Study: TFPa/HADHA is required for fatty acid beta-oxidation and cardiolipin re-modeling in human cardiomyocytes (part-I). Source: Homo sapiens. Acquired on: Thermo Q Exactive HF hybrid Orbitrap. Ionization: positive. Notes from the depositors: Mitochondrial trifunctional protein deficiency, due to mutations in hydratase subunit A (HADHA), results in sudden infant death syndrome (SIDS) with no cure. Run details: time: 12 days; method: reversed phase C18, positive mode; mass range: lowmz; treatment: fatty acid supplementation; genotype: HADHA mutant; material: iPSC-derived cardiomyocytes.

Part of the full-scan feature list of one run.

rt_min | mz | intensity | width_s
5.90 | 746.9161 | 4.4e5 | 2
5.90 | 203.4015 | 3.2e5 | 4
5.90 | 209.9109 | 2.5e5 | 4
5.90 | 212.0740 | 4.7e5 | 10
5.92 | 188.3870 | 1.6e6 | 5
5.92 | 866.6526 | 1.2e6 | 4
5.92 | 484.2822 | 1.0e6 | 4
5.92 | 611.5390 | 9.8e5 | 4
5.92 | 658.5392 | 7.8e5 | 2
5.92 | 188.1416 | 2.3e6 | 4
5.92 | 188.3924 | 1.1e6 | 4
5.92 | 826.6313 | 7.9e5 | 3
5.92 | 634.5401 | 6.9e5 | 5
5.94 | 775.5431 | 9.6e5 | 6
5.94 | 304.2119 | 7.2e5 | 2
5.94 | 160.0227 | 4.6e5 | 3
5.94 | 182.1407 | 2.1e5 | 5
5.95 | 768.4171 | 4.2e5 | 5
5.96 | 766.5729 | 1.9e6 | 4
5.96 | 232.1194 | 8.9e5 | 5
5.96 | 182.1368 | 3.0e5 | 4
5.96 | 820.6215 | 2.3e5 | 2
5.96 | 190.8972 | 3.2e6 | 4
5.96 | 184.0733 | 2.3e6 | 7
5.96 | 190.9028 | 2.1e6 | 4
5.96 | 787.6030 | 1.4e6 | 3
5.96 | 737.5170 | 7.0e5 | 4
5.96 | 159.0303 | 5.8e5 | 12
5.96 | 800.5550 | 5.2e5 | 3
5.96 | 706.5652 | 2.2e5 | 3
5.97 | 216.0955 | 7.3e5 | 4
5.98 | 164.1362 | 3.3e5 | 4
5.99 | 787.1006 | 7.9e5 | 3
5.99 | 202.9136 | 4.1e5 | 5
5.99 | 834.6544 | 5.3e5 | 2
5.99 | 710.5726 | 2.5e5 | 3
6.00 | 782.5694 | 1.1e6 | 4
6.01 | 890.6642 | 9.1e5 | 5
6.01 | 800.1084 | 2.0e6 | 3
6.01 | 787.6623 | 1.8e6 | 4
6.01 | 804.5899 | 1.4e6 | 5
6.01 | 124.9998 | 9.1e5 | 4
6.01 | 734.6045 | 8.7e5 | 5
6.01 | 833.6505 | 8.5e5 | 5
6.01 | 758.6062 | 7.9e5 | 4
6.01 | 788.2125 | 7.0e5 | 3
6.01 | 762.2590 | 6.3e5 | 5
6.01 | 692.5202 | 5.2e5 | 3
6.01 | 197.9031 | 2.4e5 | 3
6.02 | 759.5739 | 6.2e5 | 2
6.03 | 811.0985 | 5.8e5 | 2
6.03 | 840.5724 | 2.7e5 | 13
6.03 | 789.5329 | 2.4e6 | 6
6.03 | 742.5359 | 3.0e5 | 7
6.04 | 845.6101 | 1.3e6 | 6
6.04 | 781.5943 | 7.2e5 | 5
6.04 | 304.2081 | 7.2e5 | 4
6.04 | 816.3998 | 5.6e5 | 4
6.04 | 215.0881 | 5.5e5 | 3
6.05 | 762.2318 | 5.6e5 | 3
6.05 | 740.5588 | 4.6e5 | 3
6.06 | 766.5731 | 2.5e6 | 6
6.06 | 844.6065 | 2.1e6 | 7
6.06 | 826.6319 | 1.2e6 | 5
6.06 | 558.5097 | 7.5e5 | 3
6.06 | 199.1426 | 7.1e5 | 4
6.06 | 203.6602 | 6.0e5 | 6
6.06 | 203.9051 | 5.6e5 | 5
6.06 | 846.6131 | 5.5e5 | 2
6.06 | 203.9108 | 3.4e5 | 5
6.07 | 199.1481 | 3.5e5 | 4
6.07 | 199.3986 | 2.2e5 | 3
6.08 | 629.5500 | 4.4e5 | 3
6.08 | 199.3936 | 2.9e5 | 3
6.08 | 794.7441 | 2.8e5 | 2
6.09 | 839.6347 | 2.3e6 | 4
6.09 | 203.6542 | 1.0e6 | 5
6.09 | 192.6388 | 7.1e5 | 3
6.09 | 192.6442 | 4.4e5 | 4
6.09 | 758.5679 | 4.3e5 | 2
6.09 | 760.6227 | 3.9e5 | 3
6.09 | 819.5633 | 3.8e5 | 2
6.09 | 192.8900 | 3.2e5 | 4
6.10 | 792.5511 | 2.8e6 | 3
6.10 | 836.6139 | 2.3e6 | 6
6.10 | 822.5988 | 1.5e6 | 3
6.10 | 716.5589 | 1.2e6 | 3
6.10 | 617.5135 | 9.7e5 | 4
6.10 | 313.2734 | 9.3e5 | 6
6.10 | 768.5854 | 3.7e5 | 2
6.10 | 744.5894 | 3.4e5 | 3
6.10 | 783.5719 | 3.0e5 | 8
6.10 | 599.5035 | 2.9e5 | 4
6.10 | 199.6558 | 2.9e5 | 3
6.10 | 664.4575 | 2.9e5 | 3
6.12 | 180.1594 | 5.5e5 | 27
6.12 | 314.2772 | 3.0e5 | 3
6.13 | 164.1362 | 4.2e5 | 27
6.13 | 214.1055 | 3.5e5 | 3
6.13 | 837.6172 | 1.2e6 | 8
